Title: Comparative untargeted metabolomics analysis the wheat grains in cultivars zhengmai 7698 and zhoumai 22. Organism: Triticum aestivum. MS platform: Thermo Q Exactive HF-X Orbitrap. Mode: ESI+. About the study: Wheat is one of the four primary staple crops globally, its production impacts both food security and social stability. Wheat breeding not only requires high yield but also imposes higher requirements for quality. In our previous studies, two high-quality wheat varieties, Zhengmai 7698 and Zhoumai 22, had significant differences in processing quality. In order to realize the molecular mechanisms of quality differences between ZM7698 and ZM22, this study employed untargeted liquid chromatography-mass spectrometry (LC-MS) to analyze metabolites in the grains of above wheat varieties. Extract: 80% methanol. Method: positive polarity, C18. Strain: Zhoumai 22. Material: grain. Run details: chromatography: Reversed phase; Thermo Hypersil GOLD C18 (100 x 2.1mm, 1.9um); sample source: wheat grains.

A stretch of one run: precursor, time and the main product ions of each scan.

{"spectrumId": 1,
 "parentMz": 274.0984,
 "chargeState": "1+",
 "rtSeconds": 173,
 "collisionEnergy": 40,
 "msms": [[274.096,100],[216.810,50],[55.935,22],[213.923,17],[132.958,15],[193.003,15],[183.913,13],[216.785,12],[231.936,10],[117.102,10],[174.992,10],[84.960,9],[167.034,9],[56.965,8],[106.130,8],[95.007,7],[57.009,7]]}

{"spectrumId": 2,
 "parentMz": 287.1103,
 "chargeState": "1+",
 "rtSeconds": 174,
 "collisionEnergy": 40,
 "msms": [[287.109,100],[55.935,8],[273.889,7],[219.863,5],[153.018,5],[259.984,5],[81.034,4],[71.929,4],[99.948,4],[272.837,4],[215.230,4],[125.041,4]]}

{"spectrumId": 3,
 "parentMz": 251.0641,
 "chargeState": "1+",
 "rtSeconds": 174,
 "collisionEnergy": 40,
 "msms": [[136.062,100],[208.884,9],[162.077,7],[162.954,7],[135.016,7],[251.062,7],[222.975,6],[72.938,6],[192.063,5],[88.076,5],[117.054,4],[236.878,4],[206.980,4],[84.960,4],[55.935,3],[223.075,3],[190.874,3],[195.081,3],[208.960,3],[167.085,2],[188.057,2],[237.910,2]]}

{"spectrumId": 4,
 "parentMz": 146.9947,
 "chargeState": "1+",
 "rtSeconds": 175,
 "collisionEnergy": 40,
 "msms": [[119.049,100],[91.055,30],[90.948,10]]}

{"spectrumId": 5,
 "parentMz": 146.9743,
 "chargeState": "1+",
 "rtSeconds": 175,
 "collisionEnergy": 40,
 "msms": [[119.049,100],[91.055,30],[118.008,7]]}

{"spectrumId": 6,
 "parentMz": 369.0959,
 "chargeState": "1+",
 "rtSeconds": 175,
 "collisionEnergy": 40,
 "msms": [[369.094,100],[217.201,92],[221.020,47],[270.999,28],[193.004,25],[182.995,23],[300.955,22],[210.006,20],[191.995,19],[262.047,15],[308.077,14],[136.075,12],[224.992,12],[227.008,12],[206.977,11],[353.017,10]]}

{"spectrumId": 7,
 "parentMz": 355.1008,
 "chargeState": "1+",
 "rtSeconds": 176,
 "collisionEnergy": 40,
 "msms": [[216.978,100],[355.101,97],[216.952,57],[300.954,38],[73.048,24],[55.942,18],[203.242,18]]}

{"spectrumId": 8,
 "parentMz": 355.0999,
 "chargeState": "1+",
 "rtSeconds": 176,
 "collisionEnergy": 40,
 "msms": [[217.096,100],[355.102,63],[300.955,25],[91.059,13],[317.926,11]]}

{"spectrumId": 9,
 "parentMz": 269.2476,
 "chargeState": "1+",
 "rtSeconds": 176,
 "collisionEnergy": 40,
 "msms": [[136.062,100],[137.066,77],[110.072,7],[255.881,2],[183.913,1]]}

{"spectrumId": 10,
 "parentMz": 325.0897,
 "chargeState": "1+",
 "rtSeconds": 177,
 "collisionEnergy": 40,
 "msms": [[325.090,100],[217.262,39],[300.961,12],[167.087,8],[208.884,7],[266.257,6],[74.918,5]]}

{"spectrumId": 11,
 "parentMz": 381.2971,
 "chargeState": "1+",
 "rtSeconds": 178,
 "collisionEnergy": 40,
 "msms": [[381.298,100],[214.829,95],[214.789,79],[300.958,35],[327.297,25],[93.087,23],[95.116,22],[95.885,22]]}

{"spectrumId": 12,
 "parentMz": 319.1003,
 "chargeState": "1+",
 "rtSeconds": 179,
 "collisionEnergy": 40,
 "msms": [[319.100,100],[221.019,39],[275.126,12],[86.097,11],[219.062,10],[219.982,9],[157.046,9],[142.015,7],[160.026,7],[133.002,7],[223.058,6],[158.009,6],[217.047,6],[161.035,5],[144.031,4],[131.995,4],[146.981,4],[175.011,4],[164.956,4],[130.999,4],[192.988,4],[273.109,4]]}

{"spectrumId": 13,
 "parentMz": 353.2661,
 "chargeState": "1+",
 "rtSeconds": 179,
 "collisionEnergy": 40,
 "msms": [[216.065,100],[353.264,36],[300.977,20],[300.943,10],[107.895,9],[118.916,8]]}

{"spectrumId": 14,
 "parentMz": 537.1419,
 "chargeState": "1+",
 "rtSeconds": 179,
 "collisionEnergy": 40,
 "msms": [[282.279,100],[537.142,52],[300.958,31],[281.295,24],[299.304,20],[532.277,20],[357.956,17],[102.873,14]]}

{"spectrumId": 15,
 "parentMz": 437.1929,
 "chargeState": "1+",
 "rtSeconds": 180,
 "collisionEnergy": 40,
 "msms": [[300.949,100],[361.665,35],[278.067,31],[91.860,31]]}

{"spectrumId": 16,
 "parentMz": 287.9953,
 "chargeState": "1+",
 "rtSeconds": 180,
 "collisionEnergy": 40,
 "msms": [[216.271,100],[70.066,85],[55.935,80],[273.890,40],[72.938,39],[50.046,32]]}

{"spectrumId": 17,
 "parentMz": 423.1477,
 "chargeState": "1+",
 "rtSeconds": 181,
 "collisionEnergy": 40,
 "msms": [[423.147,100],[215.889,12],[215.916,11],[300.954,5],[354.809,3],[111.973,2],[152.174,2],[208.880,2],[88.867,2],[121.102,2],[239.882,2]]}

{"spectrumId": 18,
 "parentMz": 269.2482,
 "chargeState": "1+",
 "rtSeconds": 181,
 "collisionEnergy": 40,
 "msms": [[136.062,100],[137.066,81],[110.072,5],[138.068,1],[255.882,1],[57.034,1]]}

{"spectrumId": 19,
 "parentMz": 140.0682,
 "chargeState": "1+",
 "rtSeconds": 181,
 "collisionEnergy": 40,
 "msms": [[125.023,100],[116.967,68],[62.398,60],[130.982,50],[127.502,48]]}

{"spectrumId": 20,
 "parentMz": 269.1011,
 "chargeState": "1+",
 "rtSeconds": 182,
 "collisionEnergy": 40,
 "msms": [[136.062,100],[137.066,83],[110.071,5],[216.008,4],[255.882,1]]}

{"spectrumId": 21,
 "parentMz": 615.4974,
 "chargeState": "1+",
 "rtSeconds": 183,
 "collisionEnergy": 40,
 "msms": [[215.875,100],[615.489,77],[215.901,55],[300.963,48],[503.779,16],[480.517,16],[564.624,15],[456.650,15]]}

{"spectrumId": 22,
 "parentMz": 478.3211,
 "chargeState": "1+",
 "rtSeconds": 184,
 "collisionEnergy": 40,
 "msms": [[478.320,100],[300.951,34],[434.259,25],[397.074,11],[285.135,8],[56.086,7]]}

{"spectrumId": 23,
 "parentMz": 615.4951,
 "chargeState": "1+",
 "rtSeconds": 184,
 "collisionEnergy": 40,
 "msms": [[615.497,100],[300.966,60],[462.418,39],[481.382,35],[134.980,32],[70.919,28]]}

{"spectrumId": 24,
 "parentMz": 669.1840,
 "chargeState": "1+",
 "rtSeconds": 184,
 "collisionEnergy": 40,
 "msms": [[216.974,100],[216.948,47],[300.950,34],[516.561,18],[253.231,17],[127.890,17],[571.780,17],[525.950,16],[411.449,15]]}

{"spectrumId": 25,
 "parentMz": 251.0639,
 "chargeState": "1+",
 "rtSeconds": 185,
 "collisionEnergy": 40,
 "msms": [[136.062,100],[216.008,12],[251.067,8],[208.883,7],[135.016,7],[162.077,5],[162.953,5],[72.938,4],[236.878,4],[222.975,4],[84.960,3],[192.065,3],[88.076,3],[117.055,3],[220.883,2],[190.873,2],[188.056,2],[167.086,2],[114.092,2],[237.910,2],[206.980,2],[99.044,2]]}

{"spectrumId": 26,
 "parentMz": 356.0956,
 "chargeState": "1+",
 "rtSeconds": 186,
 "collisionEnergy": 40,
 "msms": [[356.096,100],[215.426,68],[215.453,26],[300.970,26],[62.390,13],[237.676,8],[125.568,8],[306.503,8],[87.750,8],[247.145,8],[137.516,7]]}

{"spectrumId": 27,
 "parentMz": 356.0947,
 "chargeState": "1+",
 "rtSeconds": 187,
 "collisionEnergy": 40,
 "msms": [[356.096,100],[216.757,51],[300.974,16]]}

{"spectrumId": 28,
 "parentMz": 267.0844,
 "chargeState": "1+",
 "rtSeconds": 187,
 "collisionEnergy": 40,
 "msms": [[136.062,100]]}

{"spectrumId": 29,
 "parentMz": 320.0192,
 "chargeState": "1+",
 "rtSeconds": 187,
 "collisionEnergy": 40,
 "msms": [[300.967,100],[320.020,59],[199.977,53],[217.989,47],[221.019,41],[222.024,36],[55.935,32],[206.243,31],[86.097,31],[234.990,30],[65.059,26],[51.944,24]]}

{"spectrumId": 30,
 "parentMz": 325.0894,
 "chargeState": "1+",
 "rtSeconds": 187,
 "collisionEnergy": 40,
 "msms": [[325.090,100],[218.039,37],[218.065,21],[300.962,17],[66.086,10],[206.037,9],[101.095,7]]}

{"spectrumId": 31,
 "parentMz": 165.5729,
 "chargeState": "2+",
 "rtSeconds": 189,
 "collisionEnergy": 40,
 "msms": [[104.964,100],[90.948,46],[122.974,27],[74.953,27],[150.969,25],[118.943,23],[72.938,23],[88.969,22],[105.935,22],[56.943,21],[177.048,21],[132.958,20],[123.079,20],[136.953,14],[106.936,12],[123.946,12],[103.940,12],[55.935,11],[137.060,9],[147.965,9],[102.948,8],[123.044,8]]}

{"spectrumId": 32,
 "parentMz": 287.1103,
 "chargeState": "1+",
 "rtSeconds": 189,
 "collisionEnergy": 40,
 "msms": [[287.110,100],[218.815,22],[55.935,16],[124.039,10],[218.841,9],[263.905,8],[72.938,8],[84.960,6],[97.028,6],[110.888,5],[55.054,5]]}

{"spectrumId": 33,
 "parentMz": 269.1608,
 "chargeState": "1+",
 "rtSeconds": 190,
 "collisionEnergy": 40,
 "msms": [[136.062,100],[137.066,81],[110.072,9],[215.868,3],[251.151,1]]}

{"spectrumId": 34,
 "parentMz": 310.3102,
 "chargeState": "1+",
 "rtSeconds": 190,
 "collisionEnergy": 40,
 "msms": [[310.308,100],[300.976,30],[219.871,30],[69.071,24],[81.070,20],[277.875,19],[300.943,17],[294.880,15],[107.995,15],[55.055,14]]}

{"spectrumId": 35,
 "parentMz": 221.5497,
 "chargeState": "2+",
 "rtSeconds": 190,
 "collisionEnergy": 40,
 "msms": [[58.066,100],[104.107,20],[217.202,8],[160.075,6],[148.076,6],[74.061,4],[175.977,4],[111.081,4],[90.948,4],[105.935,3],[161.961,3],[59.069,3],[193.159,3],[192.911,3],[55.935,3],[163.977,3],[202.896,3],[72.938,3],[149.960,3],[109.101,3],[118.943,2],[102.948,2]]}

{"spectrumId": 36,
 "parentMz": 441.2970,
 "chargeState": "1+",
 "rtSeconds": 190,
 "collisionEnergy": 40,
 "msms": [[441.296,100],[214.197,75],[300.949,30],[214.231,27],[214.155,16],[169.173,14],[62.909,13],[104.997,13]]}

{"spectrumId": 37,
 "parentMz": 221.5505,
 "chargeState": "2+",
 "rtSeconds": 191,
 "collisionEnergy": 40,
 "msms": [[58.066,100],[104.107,22],[214.912,12],[148.076,7],[160.075,6],[74.061,4],[175.977,4],[90.948,4],[105.935,4],[161.961,4],[121.065,3],[300.966,3],[55.935,3],[192.912,3],[72.938,3],[149.961,3],[111.080,3],[193.159,3],[118.942,3],[165.091,3],[174.901,3],[163.977,3]]}

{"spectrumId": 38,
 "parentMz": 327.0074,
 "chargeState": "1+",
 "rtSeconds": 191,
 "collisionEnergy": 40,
 "msms": [[217.206,100],[86.097,34],[300.971,27],[217.180,22],[251.844,20],[129.898,14],[62.931,13],[79.082,13],[72.938,12]]}

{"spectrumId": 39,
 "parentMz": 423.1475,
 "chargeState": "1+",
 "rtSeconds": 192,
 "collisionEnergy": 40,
 "msms": [[423.147,100],[213.979,41],[214.005,14],[300.985,7],[300.944,7],[146.983,4],[261.096,4],[122.987,3]]}

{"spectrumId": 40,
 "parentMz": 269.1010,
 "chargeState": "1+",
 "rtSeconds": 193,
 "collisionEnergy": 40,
 "msms": [[136.062,100],[137.066,85],[110.072,9],[215.982,2],[215.956,2]]}

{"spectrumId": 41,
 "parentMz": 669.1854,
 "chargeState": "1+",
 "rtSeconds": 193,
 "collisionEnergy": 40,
 "msms": [[300.974,100],[669.179,92],[395.133,36],[77.053,34],[479.141,33]]}

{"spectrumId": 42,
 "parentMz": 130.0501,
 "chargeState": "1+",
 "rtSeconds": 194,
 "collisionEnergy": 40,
 "msms": [[84.960,100],[72.938,67],[53.940,17],[70.959,16],[51.922,16]]}

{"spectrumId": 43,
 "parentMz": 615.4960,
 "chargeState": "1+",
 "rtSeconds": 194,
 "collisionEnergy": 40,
 "msms": [[217.844,100],[615.497,60],[300.973,19],[123.856,15],[131.928,12]]}

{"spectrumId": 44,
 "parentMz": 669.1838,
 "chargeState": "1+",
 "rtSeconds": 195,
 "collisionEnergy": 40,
 "msms": [[669.184,100],[300.974,59],[533.424,33],[537.804,32],[50.981,30],[280.003,27]]}

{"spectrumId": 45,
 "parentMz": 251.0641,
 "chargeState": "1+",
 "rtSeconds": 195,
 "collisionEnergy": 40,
 "msms": [[136.062,100],[251.065,11],[135.017,10],[208.884,6],[162.078,6],[220.198,5],[192.064,4],[208.959,4],[162.954,3],[72.938,3],[236.879,3],[223.075,3],[88.076,2],[190.874,2],[226.895,2],[188.057,2],[237.909,2],[195.080,2],[236.992,2],[206.981,2],[117.055,2],[84.960,2]]}

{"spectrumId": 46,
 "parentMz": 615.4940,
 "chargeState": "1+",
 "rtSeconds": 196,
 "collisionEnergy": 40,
 "msms": [[615.495,100],[300.981,34],[217.058,24],[548.101,20],[531.480,18],[107.045,17],[502.696,17]]}

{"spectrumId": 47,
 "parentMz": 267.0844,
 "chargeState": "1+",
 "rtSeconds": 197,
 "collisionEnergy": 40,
 "msms": [[136.061,100]]}

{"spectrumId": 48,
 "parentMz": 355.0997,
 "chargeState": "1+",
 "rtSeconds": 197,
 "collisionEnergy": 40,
 "msms": [[355.103,100],[219.874,93],[219.856,30],[300.952,29],[252.940,23],[162.082,20],[150.116,20]]}

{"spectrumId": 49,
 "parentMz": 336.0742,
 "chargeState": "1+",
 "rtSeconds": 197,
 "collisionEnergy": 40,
 "msms": [[215.193,100],[336.073,96],[215.167,38],[218.870,37],[300.978,26],[308.903,12],[186.039,12],[290.894,11],[208.884,11]]}

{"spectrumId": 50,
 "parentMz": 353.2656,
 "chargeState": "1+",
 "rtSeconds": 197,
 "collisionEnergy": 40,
 "msms": [[353.266,100],[215.191,74],[215.151,72],[300.957,38],[173.022,30],[206.189,28],[219.770,23],[131.902,22]]}

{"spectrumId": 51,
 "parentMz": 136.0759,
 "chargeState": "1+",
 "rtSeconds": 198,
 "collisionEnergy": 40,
 "msms": [[55.935,100],[90.948,63],[72.938,59]]}

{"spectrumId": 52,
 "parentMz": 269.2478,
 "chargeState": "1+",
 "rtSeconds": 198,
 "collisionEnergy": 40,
 "msms": [[136.062,100],[137.066,81],[110.072,5],[57.034,1],[138.069,1]]}

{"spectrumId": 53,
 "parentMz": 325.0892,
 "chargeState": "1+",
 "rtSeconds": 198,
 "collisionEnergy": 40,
 "msms": [[325.090,100],[300.980,20],[248.723,10],[79.906,8]]}

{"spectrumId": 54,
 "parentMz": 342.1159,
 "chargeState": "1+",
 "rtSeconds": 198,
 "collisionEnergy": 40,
 "msms": [[342.116,100],[181.048,40],[283.265,14],[300.952,13],[72.938,9],[189.973,9],[185.927,9],[56.986,9],[252.229,9],[214.871,8],[57.996,8],[143.084,8]]}

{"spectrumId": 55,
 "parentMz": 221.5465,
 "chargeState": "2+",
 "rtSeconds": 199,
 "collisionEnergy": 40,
 "msms": [[58.066,100],[104.107,17],[148.075,7],[160.076,6],[217.524,6],[74.061,5],[175.977,4],[111.080,3],[90.948,3],[121.065,3],[174.901,3],[72.938,3],[55.935,3],[202.896,3],[118.942,3],[192.911,3],[135.945,3],[59.069,3],[153.091,3],[161.961,2],[146.060,2],[145.966,2]]}

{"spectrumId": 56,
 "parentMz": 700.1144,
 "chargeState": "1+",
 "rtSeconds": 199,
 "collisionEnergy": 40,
 "msms": [[300.949,100],[358.896,77],[269.776,65],[295.798,60]]}

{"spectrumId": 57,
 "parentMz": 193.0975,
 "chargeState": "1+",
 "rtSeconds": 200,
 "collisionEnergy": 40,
 "msms": [[132.979,100],[146.060,88],[90.948,32],[175.977,29],[55.935,27],[118.943,27],[150.990,24],[136.953,23],[84.960,22],[164.985,21],[102.969,19],[178.957,17],[72.938,16],[74.953,13],[146.966,12],[71.930,11],[165.008,11],[146.996,10],[105.935,10],[105.070,10],[135.946,9],[100.991,9]]}

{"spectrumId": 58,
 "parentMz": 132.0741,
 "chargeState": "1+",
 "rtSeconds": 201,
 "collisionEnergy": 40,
 "msms": [[55.935,100],[62.387,49],[67.318,45],[118.231,45],[88.423,42],[71.552,41],[99.879,39],[64.221,38],[62.390,37],[57.455,36],[96.812,35]]}

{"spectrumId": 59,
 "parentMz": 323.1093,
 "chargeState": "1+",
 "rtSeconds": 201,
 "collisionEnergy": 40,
 "msms": [[218.869,100],[217.190,66],[308.899,63],[323.110,40],[208.884,34],[276.875,29],[258.865,26],[225.013,23],[300.959,17],[280.869,17],[190.875,14],[200.859,13],[220.883,12],[133.030,12],[219.870,12],[86.097,12],[72.938,10]]}

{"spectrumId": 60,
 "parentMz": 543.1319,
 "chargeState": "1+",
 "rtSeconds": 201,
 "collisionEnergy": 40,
 "msms": [[543.133,100],[300.957,72],[230.989,31],[388.860,29],[328.815,28],[81.049,26]]}

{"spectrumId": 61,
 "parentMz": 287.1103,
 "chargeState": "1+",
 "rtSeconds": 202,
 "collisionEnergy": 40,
 "msms": [[287.110,100],[55.935,12],[81.034,11],[261.888,8],[70.066,7],[208.884,6],[263.905,6],[92.979,5],[128.947,5],[58.043,5],[221.892,5],[63.072,4]]}

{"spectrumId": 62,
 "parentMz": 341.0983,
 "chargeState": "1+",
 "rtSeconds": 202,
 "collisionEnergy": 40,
 "msms": [[213.908,100],[341.100,40],[300.979,19],[297.107,7],[313.209,6],[60.016,6],[281.783,6],[220.935,6]]}

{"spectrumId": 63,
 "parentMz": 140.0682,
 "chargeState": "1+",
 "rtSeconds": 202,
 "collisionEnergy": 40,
 "msms": [[130.983,100],[51.025,81],[66.139,79],[62.365,74],[103.536,74],[80.731,68]]}
